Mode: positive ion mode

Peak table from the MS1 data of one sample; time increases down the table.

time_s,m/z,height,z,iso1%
744,159.969,3.7e5,-,-
744,113.964,2.9e5,-,-
744,163.133,2.7e5,-,-
744,156.991,2.6e5,-,-
744,217.989,2.5e5,-,-
744,134.987,2.4e5,-,-
744,154.990,2.4e5,-,-
744,174.021,2.1e5,-,-
747,182.985,7.2e5,-,-
747,300.145,5.2e5,-,-
747,203.000,3.9e5,-,-
747,188.067,3.2e5,-,-
750,312.068,2.1e5,-,-
753,202.077,5.6e5,-,-
753,183.078,2.4e5,-,-
753,127.024,1.6e5,-,-
756,174.034,6.5e5,-,-
756,218.044,6.1e5,-,-
756,207.159,5.0e5,-,-
756,110.020,4.0e5,-,-
756,391.284,3.6e5,-,-
756,159.969,3.2e5,-,-
756,114.984,2.5e5,-,-
756,111.020,2.4e5,-,-
756,172.018,2.4e5,-,-
756,155.995,1.5e5,-,-
759,288.032,6.3e5,-,-
759,296.070,5.7e5,-,-
759,229.141,4.3e5,-,-
759,200.000,3.9e5,-,-
759,186.058,3.8e5,-,-
759,160.989,3.6e5,-,-
759,225.091,2.4e5,-,-
759,216.045,2.0e5,-,-
759,197.014,1.9e5,-,-
759,221.046,1.6e5,-,-
762,179.559,2.3e5,-,-
762,145.966,1.6e5,-,-
766,298.017,5.2e5,-,-
766,145.562,3.3e5,-,-
766,156.011,2.6e5,-,-
766,173.026,2.2e5,-,-
766,220.042,1.6e5,-,-
766,252.102,1.6e5,-,-
769,219.027,5.0e5,-,-
772,110.020,3.7e5,-,-
772,217.990,3.1e5,-,-
772,216.045,2.5e5,-,-
772,130.979,2.2e5,-,-
772,219.031,2.1e5,-,-
772,155.003,2.0e5,-,-
772,113.060,1.8e5,-,-
775,188.067,3.0e5,-,-
775,143.959,2.3e5,-,-
775,273.980,2.2e5,-,-
775,157.083,2.0e5,-,-
775,201.102,1.7e5,-,-
778,154.990,2.7e5,-,-
778,174.021,2.6e5,-,-
778,139.988,2.4e5,-,-
778,145.562,1.3e5,-,-
781,158.974,6.4e5,-,-
781,182.984,6.0e5,-,-
781,186.058,4.1e5,-,-
781,294.055,3.3e5,-,-
781,156.010,2.4e5,-,-
781,168.051,2.4e5,-,-
781,158.986,2.2e5,-,-
784,145.560,7.9e5,-,-
784,203.081,3.1e5,-,-
784,156.990,2.5e5,-,-
784,196.006,2.3e5,-,-
784,111.020,1.9e5,-,-
788,150.041,2.4e5,-,-
791,172.018,3.8e5,-,-
791,225.091,3.4e5,-,-
791,185.985,2.5e5,-,-
791,433.331,2.4e5,-,-
791,127.024,1.6e5,-,-
794,170.033,5.4e5,2,33
794,219.027,4.2e5,-,-
794,241.203,2.6e5,-,-
800,217.990,6.8e5,-,-
800,270.022,5.2e5,-,-
800,110.020,4.4e5,-,-
800,294.055,4.3e5,-,-
800,199.013,3.6e5,-,-
800,225.091,3.5e5,-,-
800,216.028,3.4e5,-,-
800,172.018,3.2e5,-,-
800,185.066,2.9e5,-,-
800,203.085,2.7e5,-,-
800,189.097,2.6e5,-,-
800,285.154,2.4e5,-,-
800,118.943,2.2e5,-,-
803,158.974,4.4e5,-,-
803,177.033,4.3e5,-,-
803,332.001,3.4e5,-,-
803,219.990,2.5e5,-,-
803,253.065,2.0e5,-,-
803,157.083,1.8e5,-,-
803,179.061,1.8e5,-,-
803,142.991,1.4e5,-,-
806,149.519,3.8e5,-,-
806,200.000,3.1e5,-,-
806,277.040,2.7e5,-,-
806,236.001,2.6e5,-,-
806,178.991,2.0e5,-,-
809,160.989,3.9e5,-,-
809,227.016,3.4e5,-,-
809,214.090,2.2e5,-,-
809,121.020,1.7e5,-,-
809,135.101,1.6e5,-,-
813,207.159,4.0e5,-,-
813,179.559,2.1e5,-,-
813,220.042,1.5e5,-,-
816,238.049,7.6e5,-,-
816,187.082,6.7e5,-,-
816,185.985,3.4e5,-,-
816,156.990,3.2e5,-,-
816,159.969,3.1e5,-,-
816,156.011,2.7e5,-,-
816,219.031,2.1e5,-,-
816,175.977,1.5e5,-,-
819,255.970,6.5e5,-,-
819,419.087,3.6e5,-,-
819,197.014,2.3e5,-,-
819,150.041,2.1e5,-,-
819,201.976,2.0e5,-,-
819,107.541,2.0e5,-,-
822,170.033,5.3e5,-,-
822,379.014,3.2e5,-,-
822,391.284,2.9e5,-,-
822,134.987,2.4e5,-,-
822,130.979,2.0e5,-,-
825,177.992,4.5e5,-,-
825,149.519,3.0e5,-,-
828,218.044,6.9e5,-,-
828,174.034,5.6e5,-,-
828,186.981,4.9e5,-,-
828,270.022,4.4e5,-,-
828,143.959,2.8e5,-,-
828,159.026,2.7e5,-,-
828,185.066,2.7e5,-,-
828,121.122,1.7e5,-,-
828,127.024,1.7e5,-,-
831,113.964,4.4e5,-,-
831,200.000,3.2e5,-,-
831,211.092,2.4e5,-,-
831,170.534,2.2e5,-,-
831,203.085,2.1e5,-,-
831,337.974,2.0e5,-,-
835,101.149,5.2e5,-,-
835,168.051,3.0e5,-,-
835,114.984,2.3e5,-,-
838,218.044,5.4e5,-,-
838,158.974,4.5e5,-,-
838,216.045,2.4e5,-,-
838,293.175,2.2e5,-,-
841,255.970,6.4e5,-,-
841,199.013,3.1e5,-,-
841,176.984,1.9e5,-,-
844,219.019,7.5e5,-,-
844,288.032,7.0e5,-,-
844,113.964,2.7e5,-,-
844,185.066,2.7e5,-,-
844,174.021,1.7e5,-,-
847,158.525,4.1e5,-,-
847,177.992,3.8e5,-,-
847,154.990,3.0e5,-,-
847,179.062,2.2e5,-,-
847,201.976,1.9e5,-,-
850,177.034,7.7e5,-,-
850,158.524,5.8e5,-,-
850,174.034,5.0e5,-,-
850,156.990,3.6e5,-,-
850,203.000,3.5e5,-,-
850,253.954,3.0e5,-,-
850,189.097,2.8e5,-,-
853,182.985,7.5e5,-,-
853,170.033,6.9e5,-,-
853,238.050,6.5e5,-,-
853,160.990,4.1e5,-,-
853,201.112,2.6e5,-,-
853,134.987,2.3e5,-,-
853,157.083,2.0e5,-,-
857,236.034,6.9e5,-,-
857,288.032,5.9e5,-,-
857,110.020,3.6e5,-,-
857,379.014,3.0e5,-,-
857,203.085,2.9e5,-,-
857,433.331,2.5e5,-,-
860,270.021,5.1e5,-,-
860,241.884,1.9e5,-,-
860,145.966,1.6e5,-,-
860,220.003,1.5e5,-,-
860,116.049,1.3e5,-,-
863,113.964,3.6e5,-,-
863,275.164,3.4e5,-,-
863,176.984,3.1e5,-,-
863,107.541,2.3e5,-,-
863,191.036,2.0e5,-,-
863,201.976,2.0e5,-,-
863,135.102,1.7e5,-,-
866,172.018,4.0e5,-,-
866,143.959,2.8e5,-,-
866,253.016,2.6e5,-,-
866,241.204,2.3e5,-,-
866,139.988,1.8e5,-,-
869,236.034,7.6e5,-,-
869,202.016,5.1e5,-,-
869,192.031,3.8e5,-,-
869,203.086,3.8e5,-,-
869,113.060,1.8e5,-,-
869,1496.141,1.5e5,-,-
869,251.080,1.4e5,-,-
872,205.016,4.0e5,-,-
872,217.990,2.9e5,-,-
872,155.003,2.7e5,-,-
872,207.159,2.5e5,-,-
872,156.010,2.5e5,-,-
872,100.510,2.0e5,-,-
872,179.559,1.9e5,-,-
872,126.998,1.8e5,-,-
875,219.019,7.3e5,-,-
875,186.981,4.2e5,-,-
875,174.033,3.0e5,-,-
875,111.020,2.9e5,-,-
875,156.011,2.6e5,-,-
875,203.081,2.1e5,-,-
875,174.021,1.9e5,-,-
879,270.022,5.4e5,-,-
879,158.974,5.4e5,-,-
879,187.082,5.3e5,-,-
879,202.016,5.3e5,-,-
879,177.992,4.7e5,-,-
879,110.020,4.1e5,-,-
879,275.164,3.0e5,-,-
879,197.014,2.9e5,-,-
879,225.091,2.8e5,-,-
879,225.091,2.4e5,-,-
879,216.045,2.4e5,-,-
879,134.987,2.0e5,-,-
879,220.042,1.9e5,-,-
879,229.141,1.7e5,-,-
879,1496.650,1.3e5,-,-
882,186.058,4.8e5,-,-
882,201.112,4.2e5,-,-
882,143.959,2.5e5,-,-
882,139.988,2.2e5,-,-
882,262.050,1.5e5,-,-
885,255.970,4.6e5,-,-
885,113.060,2.4e5,-,-
885,157.084,2.3e5,-,-
885,145.954,1.9e5,-,-
885,139.963,1.6e5,-,-
888,150.041,3.2e5,-,-
888,156.010,3.2e5,-,-
888,127.024,2.0e5,-,-
888,178.991,2.0e5,-,-
888,302.140,1.9e5,-,-
888,144.958,1.8e5,-,-
891,159.969,3.9e5,-,-
891,189.097,2.9e5,-,-
894,298.017,4.3e5,-,-
894,113.964,4.0e5,-,-
894,154.990,3.6e5,-,-
894,185.985,3.4e5,-,-
894,158.524,3.3e5,-,-
894,135.945,2.3e5,-,-
894,108.517,1.5e5,-,-
897,205.016,4.0e5,-,-
897,175.977,2.7e5,-,-
901,296.071,3.9e5,-,-
901,234.018,1.9e5,-,-
904,186.058,3.0e5,-,-
904,154.990,2.7e5,-,-
904,170.534,2.3e5,-,-
904,121.020,2.3e5,-,-
904,312.069,2.1e5,-,-
904,203.081,2.1e5,-,-
904,214.090,1.8e5,-,-
904,229.097,1.8e5,-,-
904,140.996,1.7e5,-,-
907,288.032,5.7e5,-,-
907,218.044,5.6e5,-,-
907,186.981,5.5e5,-,-
907,379.014,3.4e5,-,-
907,185.066,2.9e5,-,-
907,174.033,2.9e5,-,-
907,130.979,2.8e5,-,-
907,139.988,2.7e5,-,-
907,200.000,2.3e5,-,-
907,155.003,2.2e5,-,-
907,174.006,2.1e5,-,-
907,238.449,1.7e5,-,-
910,187.082,6.6e5,-,-
910,202.016,4.6e5,-,-
910,156.990,2.5e5,-,-
913,219.019,8.2e5,-,-
913,158.525,5.7e5,-,-
913,203.000,4.5e5,-,-
913,149.519,3.8e5,-,-
913,174.021,3.3e5,-,-
913,111.020,3.1e5,-,-
916,170.033,6.1e5,-,-
916,270.022,4.9e5,-,-
916,251.080,2.4e5,-,-
916,168.051,2.3e5,-,-
916,156.991,2.1e5,-,-
916,220.042,2.1e5,-,-
916,197.014,2.1e5,-,-
919,255.970,4.8e5,-,-
919,101.149,3.5e5,-,-
919,156.010,3.4e5,-,-
919,203.081,2.5e5,-,-
919,118.943,2.1e5,-,-
919,155.995,2.1e5,-,-
923,236.034,6.1e5,-,-
923,186.058,5.4e5,-,-
923,201.976,4.1e5,-,-
923,170.032,3.7e5,-,-
923,172.018,3.2e5,-,-
923,275.164,2.5e5,-,-
923,150.041,2.3e5,-,-
926,218.044,7.8e5,-,-
926,177.034,7.5e5,-,-
926,238.049,7.5e5,-,-
926,186.981,6.9e5,-,-
926,145.561,4.4e5,-,-
926,185.985,3.8e5,-,-
926,296.071,3.3e5,-,-
926,143.959,2.7e5,-,-
926,355.894,2.7e5,-,-
926,207.159,2.6e5,-,-
926,199.976,2.3e5,-,-
929,187.082,4.4e5,-,-
929,200.000,4.2e5,-,-
929,139.988,2.5e5,-,-
929,217.047,2.3e5,-,-
929,113.976,1.9e5,-,-
929,144.958,1.7e5,-,-
932,191.036,2.5e5,-,-
935,171.060,4.0e5,-,-
935,188.067,2.7e5,-,-
935,158.986,2.7e5,-,-
935,433.331,2.5e5,-,-
935,143.959,2.3e5,-,-
935,170.066,1.7e5,-,-
938,241.884,2.8e5,-,-
938,130.979,2.3e5,-,-
938,112.018,1.5e5,-,-
941,218.044,6.0e5,-,-
941,158.974,4.1e5,-,-
941,163.039,3.7e5,-,-
941,154.990,2.8e5,-,-
941,225.091,2.6e5,-,-
941,179.559,2.4e5,-,-
941,172.977,1.5e5,-,-
945,255.970,5.1e5,-,-
945,158.524,3.7e5,-,-
945,163.038,2.6e5,-,-
945,169.045,2.6e5,-,-
945,1496.680,1.6e5,-,-
948,263.991,4.2e5,-,-
948,110.020,3.6e5,-,-
948,160.989,3.3e5,-,-
948,217.047,3.2e5,-,-
948,168.051,2.7e5,-,-
948,178.991,2.2e5,-,-
948,195.065,2.0e5,-,-
948,196.006,1.4e5,-,-
951,174.034,6.4e5,-,-
951,111.020,3.5e5,-,-
954,238.050,6.3e5,-,-
954,186.981,4.5e5,-,-
954,219.027,4.4e5,-,-
954,174.021,2.9e5,-,-
954,143.959,2.3e5,-,-
954,121.122,2.1e5,-,-
954,202.012,1.8e5,-,-
957,216.028,2.6e5,-,-
957,135.101,1.9e5,-,-
957,142.979,1.9e5,-,-
960,177.033,4.4e5,-,-
960,139.988,2.6e5,-,-
960,167.530,2.4e5,-,-
963,270.022,4.5e5,-,-
963,205.016,3.8e5,-,-
963,225.091,3.4e5,-,-
963,203.000,3.4e5,-,-
963,156.011,2.8e5,-,-
963,157.083,2.7e5,-,-
963,173.026,2.0e5,-,-
963,175.018,1.7e5,-,-
967,141.958,8.1e5,-,-
967,113.964,4.9e5,-,-
967,174.034,4.4e5,-,-
967,179.062,2.2e5,-,-
967,168.051,1.4e5,-,-
